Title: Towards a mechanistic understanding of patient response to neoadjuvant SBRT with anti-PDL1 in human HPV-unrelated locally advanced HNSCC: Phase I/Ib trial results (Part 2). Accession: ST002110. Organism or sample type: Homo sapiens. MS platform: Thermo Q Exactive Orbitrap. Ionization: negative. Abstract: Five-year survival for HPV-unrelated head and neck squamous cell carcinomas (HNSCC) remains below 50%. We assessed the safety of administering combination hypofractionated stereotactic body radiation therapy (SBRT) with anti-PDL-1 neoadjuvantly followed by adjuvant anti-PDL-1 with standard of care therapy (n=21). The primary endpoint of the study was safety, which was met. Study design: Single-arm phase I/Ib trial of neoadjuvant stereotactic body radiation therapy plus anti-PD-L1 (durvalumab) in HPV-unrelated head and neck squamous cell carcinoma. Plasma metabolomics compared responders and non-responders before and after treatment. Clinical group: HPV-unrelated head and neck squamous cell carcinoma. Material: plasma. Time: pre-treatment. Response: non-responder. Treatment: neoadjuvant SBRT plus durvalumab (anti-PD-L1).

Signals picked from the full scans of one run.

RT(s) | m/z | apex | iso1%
41 | 238.077 | 3.0e5 | -
41 | 283.055 | 2.8e5 | -
41 | 213.043 | 2.8e5 | -
41 | 236.025 | 2.7e5 | -
41 | 187.097 | 2.6e5 | -
41 | 99.007 | 2.6e5 | -
41 | 168.029 | 2.5e5 | -
41 | 204.980 | 2.4e5 | -
41 | 81.033 | 2.4e5 | -
41 | 232.058 | 2.4e5 | -
41 | 188.001 | 2.3e5 | -
41 | 248.054 | 2.3e5 | -
41 | 502.861 | 2.2e5 | -
41 | 472.886 | 3.5e6 | 12
41 | 770.719 | 9.2e5 | -
41 | 784.735 | 8.9e5 | -
41 | 776.769 | 6.1e5 | -
41 | 838.844 | 5.0e5 | -
41 | 121.028 | 4.5e5 | -
41 | 636.760 | 3.4e5 | -
41 | 838.707 | 2.6e5 | -
41 | 211.058 | 2.4e5 | -
41 | 353.083 | 2.3e5 | -
42 | 164.071 | 9.8e5 | 14
42 | 866.738 | 3.2e5 | -
42 | 852.722 | 3.0e5 | 16
42 | 100.932 | 2.8e5 | -
43 | 276.992 | 3.1e6 | 6
43 | 291.007 | 3.0e6 | 8
43 | 358.995 | 2.5e6 | 9
43 | 344.979 | 2.4e6 | 7
43 | 262.976 | 2.2e6 | 6
43 | 373.010 | 1.9e6 | -
43 | 194.988 | 1.7e6 | -
43 | 330.964 | 1.6e6 | -
43 | 426.982 | 1.3e6 | 10
43 | 440.998 | 1.2e6 | -
43 | 412.967 | 9.8e5 | 12
43 | 494.970 | 9.0e5 | 13
43 | 508.985 | 8.9e5 | 12
43 | 455.014 | 8.5e5 | 12
43 | 480.954 | 5.7e5 | 13
43 | 576.973 | 5.4e5 | 10
43 | 590.988 | 4.8e5 | 14
43 | 203.082 | 4.7e5 | 12
43 | 537.017 | 4.5e5 | 9
43 | 562.957 | 4.1e5 | 11
43 | 145.097 | 3.5e5 | -
43 | 658.976 | 3.5e5 | 19
43 | 605.004 | 3.4e5 | 18
43 | 644.961 | 3.2e5 | 16
43 | 672.992 | 3.2e5 | 15
43 | 630.945 | 2.7e5 | -
43 | 131.081 | 2.4e5 | -
43 | 97.039 | 2.6e5 | -
44 | 398.951 | 6.7e5 | 7
44 | 466.938 | 4.3e5 | -
44 | 548.942 | 2.8e5 | -
45 | 534.926 | 2.3e5 | -
45 | 248.960 | 2.0e6 | 5
45 | 180.972 | 1.4e6 | 4
45 | 316.948 | 1.2e6 | 5
45 | 384.935 | 4.2e5 | 8
45 | 370.957 | 3.2e5 | -
45 | 113.988 | 3.2e5 | -
45 | 452.923 | 2.3e5 | -
46 | 316.984 | 2.6e5 | 8
46 | 302.969 | 4.3e5 | 5
47 | 288.953 | 4.1e5 | 5
47 | 220.965 | 2.9e5 | -
47 | 285.096 | 2.8e5 | 10
47 | 203.092 | 1.0e7 | 10
47 | 271.080 | 1.0e6 | 10
47 | 99.005 | 6.6e5 | -
47 | 83.049 | 6.5e5 | 4
47 | 187.097 | 3.8e5 | 9
47 | 354.925 | 3.0e5 | -
47 | 166.993 | 2.4e5 | -
47 | 286.937 | 4.5e5 | 5
48 | 218.949 | 8.7e5 | 3
48 | 258.942 | 3.7e5 | -
48 | 232.965 | 2.6e5 | -
49 | 84.989 | 9.0e5 | -
49 | 152.977 | 5.5e5 | 2
49 | 190.954 | 7.7e5 | 2
49 | 256.927 | 2.6e5 | -
49 | 162.959 | 6.4e5 | -
49 | 228.931 | 4.5e5 | -
49 | 188.939 | 2.5e5 | -
52 | 134.893 | 6.0e5 | -
52 | 180.066 | 5.5e5 | 8
53 | 130.086 | 2.1e6 | 7
58 | 696.745 | 4.6e5 | 15
58 | 634.744 | 4.0e5 | 12
58 | 276.799 | 2.8e5 | -
58 | 100.998 | 3.3e5 | -
62 | 126.904 | 5.1e7 | -
62 | 440.860 | 4.1e6 | 11
62 | 568.772 | 4.0e6 | 10
62 | 380.714 | 1.5e6 | -
